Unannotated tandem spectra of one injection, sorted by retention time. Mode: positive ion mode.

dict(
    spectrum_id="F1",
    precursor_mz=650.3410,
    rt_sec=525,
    peaks={281.158: 1, 325.089: 2, 343.132: 1, 347.127: 2, 353.141: 10, 453.129: 2, 531.648: 3, 549.302: 2, 594.305: 2, 604.792: 1, 605.808: 1, 608.390: 1, 632.362: 1, 650.349: 100}
)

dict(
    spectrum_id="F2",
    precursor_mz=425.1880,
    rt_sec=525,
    peaks={110.035: 33, 123.044: 56, 175.078: 16, 198.065: 22, 203.136: 16, 210.073: 17, 210.089: 100, 243.188: 23, 303.172: 20, 311.151: 24, 311.163: 23, 343.131: 95, 344.130: 18, 385.202: 26}
)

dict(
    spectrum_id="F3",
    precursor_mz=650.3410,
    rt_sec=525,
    peaks={105.068: 47, 154.976: 62, 175.110: 51, 223.098: 100, 247.086: 49, 313.188: 53, 339.195: 49, 413.114: 51, 413.268: 53, 561.281: 57, 609.294: 57, 616.186: 55, 633.356: 75, 634.347: 62}
)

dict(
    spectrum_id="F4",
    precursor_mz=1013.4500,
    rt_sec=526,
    peaks={302.825: 2, 353.132: 4, 353.148: 4, 357.147: 2, 542.283: 2, 650.851: 3, 683.299: 4, 699.239: 3, 819.758: 2, 826.823: 2, 861.025: 3, 913.445: 2, 972.460: 3, 1013.444: 100}
)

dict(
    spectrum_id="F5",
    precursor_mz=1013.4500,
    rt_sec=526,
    peaks={353.143: 69, 495.233: 43, 569.636: 45, 573.611: 74, 645.342: 48, 667.278: 52, 699.269: 100, 704.415: 49, 706.676: 71, 793.536: 86, 835.357: 80, 886.312: 66, 989.463: 49, 994.400: 43}
)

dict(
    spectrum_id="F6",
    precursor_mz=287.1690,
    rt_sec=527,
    peaks={105.071: 38, 107.084: 29, 117.069: 34, 133.101: 54, 149.129: 100, 149.139: 44, 159.117: 39, 161.131: 35, 161.140: 46, 177.121: 34, 177.131: 93, 189.128: 95, 241.198: 28, 269.190: 47}
)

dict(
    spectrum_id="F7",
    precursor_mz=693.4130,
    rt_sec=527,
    peaks={105.071: 78, 124.080: 32, 230.975: 33, 369.107: 43, 454.810: 30, 467.240: 39, 528.125: 27, 544.694: 30, 578.540: 30, 631.208: 30, 631.935: 45, 644.654: 56, 653.279: 55, 653.311: 100}
)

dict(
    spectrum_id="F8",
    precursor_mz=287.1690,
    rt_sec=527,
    peaks={119.086: 37, 121.104: 33, 133.100: 50, 145.101: 30, 149.129: 77, 149.138: 72, 159.119: 49, 161.136: 40, 177.125: 84, 177.136: 65, 189.121: 42, 189.132: 100, 225.165: 34, 241.199: 49}
)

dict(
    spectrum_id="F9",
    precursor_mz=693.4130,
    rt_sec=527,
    peaks={261.078: 68, 354.149: 82, 359.211: 61, 362.162: 65, 373.225: 77, 393.140: 86, 419.163: 93, 588.139: 63, 610.935: 65, 611.292: 63, 652.301: 96, 653.305: 100, 653.416: 65, 662.013: 93}
)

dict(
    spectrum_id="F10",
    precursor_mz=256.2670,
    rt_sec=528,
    peaks={77.044: 13, 91.057: 15, 95.087: 13, 105.035: 100, 117.071: 17, 141.070: 11, 169.103: 10, 173.058: 15, 174.072: 21, 185.117: 10, 187.077: 11, 193.103: 16, 211.052: 14, 241.094: 17}
)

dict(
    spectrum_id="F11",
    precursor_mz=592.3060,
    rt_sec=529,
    peaks={107.050: 28, 143.092: 93, 177.113: 39, 226.150: 32, 269.158: 48, 299.125: 27, 353.191: 29, 353.202: 77, 449.336: 27, 458.203: 32, 532.288: 64, 535.184: 69, 547.205: 27, 592.312: 100}
)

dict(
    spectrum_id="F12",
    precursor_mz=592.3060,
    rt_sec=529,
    peaks={89.062: 76, 121.062: 60, 133.095: 57, 168.104: 41, 178.909: 53, 215.147: 100, 217.130: 53, 221.150: 74, 229.099: 49, 323.210: 43, 370.206: 43, 382.171: 70, 403.663: 50, 575.353: 79}
)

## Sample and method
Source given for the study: cover crops
Preparation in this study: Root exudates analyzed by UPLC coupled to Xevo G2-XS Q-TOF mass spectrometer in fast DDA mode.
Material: root exudate
Project: CoverCrop RootExudates LCMS/MS DDA
